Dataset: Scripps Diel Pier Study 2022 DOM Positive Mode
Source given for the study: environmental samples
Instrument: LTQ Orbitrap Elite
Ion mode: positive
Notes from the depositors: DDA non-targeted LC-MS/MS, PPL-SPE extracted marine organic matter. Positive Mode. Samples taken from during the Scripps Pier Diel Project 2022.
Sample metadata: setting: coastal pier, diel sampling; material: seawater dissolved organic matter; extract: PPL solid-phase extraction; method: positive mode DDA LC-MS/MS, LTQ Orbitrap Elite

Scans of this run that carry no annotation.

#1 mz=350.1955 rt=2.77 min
* 332.150, 1
* 332.188, 2
* 350.198, 100

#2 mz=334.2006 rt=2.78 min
* 236.177, 1
* 246.113, 1
* 270.115, 1
* 274.071, 1
* 274.110, 1
* 275.107, 1
* 288.090, 1
* 288.121, 2
* 289.120, 1
* 289.157, 1
* 290.140, 1
* 306.137, 1
* 316.085, 1
* 316.126, 2
* 316.159, 1
* 316.194, 1
* 317.116, 1
* 317.144, 1
* 334.203, 100

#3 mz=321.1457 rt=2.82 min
* 245.129, 1
* 257.093, 1
* 259.109, 1
* 259.146, 1
* 261.088, 1
* 261.124, 2
* 271.107, 1
* 275.106, 1
* 275.140, 2
* 276.123, 1
* 277.123, 1
* 277.156, 2
* 285.124, 1
* 289.085, 1
* 289.117, 6
* 289.154, 1
* 293.117, 1
* 293.153, 1
* 303.100, 3
* 303.136, 9
* 303.171, 1
* 304.116, 1
* 321.147, 100

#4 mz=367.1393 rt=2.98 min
* 53.926, 7
* 102.894, 7
* 150.812, 8
* 151.060, 13
* 155.070, 8
* 172.939, 8
* 195.064, 13
* 213.095, 8
* 249.068, 20
* 273.122, 8
* 290.873, 8
* 302.103, 8
* 302.139, 8
* 307.127, 24
* 317.114, 14
* 321.110, 18
* 321.145, 24
* 323.161, 13
* 331.129, 21
* 335.124, 31
* 335.162, 13
* 348.143, 15
* 348.182, 27
* 349.101, 19
* 349.139, 100
* 349.177, 57
* 350.122, 9
* 360.064, 7

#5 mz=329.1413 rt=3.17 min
* 75.026, 2
* 119.085, 2
* 121.032, 1
* 131.086, 1
* 133.101, 5
* 143.070, 2
* 149.097, 1
* 151.112, 1
* 159.117, 1
* 161.095, 5
* 177.128, 1
* 179.106, 7
* 181.105, 1
* 195.139, 1
* 197.117, 1
* 203.106, 2
* 209.099, 6
* 221.116, 6
* 227.109, 6
* 243.140, 2
* 251.111, 1
* 268.156, 1
* 269.120, 30
* 285.151, 6
* 287.128, 2
* 301.121, 1
* 311.104, 1
* 329.146, 100

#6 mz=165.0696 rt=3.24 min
* 119.085, 1
* 123.080, 1
* 137.059, 1
* 137.096, 1
* 141.065, 1
* 147.080, 1
* 165.069, 100

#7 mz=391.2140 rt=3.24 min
* 63.891, 13
* 64.928, 12
* 98.978, 12
* 132.152, 13
* 143.106, 14
* 197.117, 39
* 215.128, 13
* 235.130, 18
* 299.125, 12
* 303.129, 20
* 311.185, 100
* 317.115, 14
* 319.131, 20
* 327.128, 14
* 329.191, 27
* 331.129, 33
* 338.131, 13
* 345.143, 41
* 347.159, 19
* 355.127, 22
* 359.122, 29
* 359.158, 14
* 363.152, 20
* 373.097, 17
* 373.135, 88
* 373.173, 51
* 374.119, 16
* 386.243, 12

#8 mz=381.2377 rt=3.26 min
* 53.976, 2
* 55.035, 1
* 60.960, 1
* 88.115, 1
* 88.915, 1
* 88.968, 1
* 105.069, 2
* 110.105, 1
* 119.158, 1
* 164.857, 1
* 175.928, 1
* 212.040, 1
* 229.159, 3
* 240.751, 2
* 246.185, 6
* 299.752, 1
* 322.704, 1
* 381.241, 100

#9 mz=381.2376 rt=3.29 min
* 77.106, 1
* 105.070, 3
* 119.085, 2
* 172.100, 1
* 196.093, 2
* 229.159, 4
* 246.184, 6
* 281.842, 2
* 381.241, 100

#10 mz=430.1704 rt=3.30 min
* 55.966, 14
* 57.080, 14
* 62.987, 14
* 83.936, 14
* 106.913, 14
* 136.061, 37
* 143.023, 14
* 148.062, 15
* 178.075, 15
* 204.124, 100
* 221.870, 15
* 289.167, 17
* 324.196, 31
* 356.880, 35
* 361.699, 16
* 368.120, 15
* 370.138, 42
* 371.120, 17
* 381.713, 15
* 384.150, 40
* 402.160, 30
* 412.146, 37
* 412.190, 66
* 425.797, 15

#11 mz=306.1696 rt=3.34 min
* 78.956, 2
* 95.095, 2
* 101.040, 2
* 199.077, 2
* 204.883, 2
* 217.207, 2
* 288.160, 5
* 306.171, 100

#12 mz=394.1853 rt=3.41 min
* 92.072, 2
* 102.080, 2
* 114.102, 3
* 136.873, 3
* 141.174, 2
* 230.115, 3
* 232.761, 3
* 244.212, 28
* 294.102, 2
* 331.135, 2
* 344.973, 2
* 357.133, 2
* 362.127, 2
* 376.137, 9
* 394.180, 100
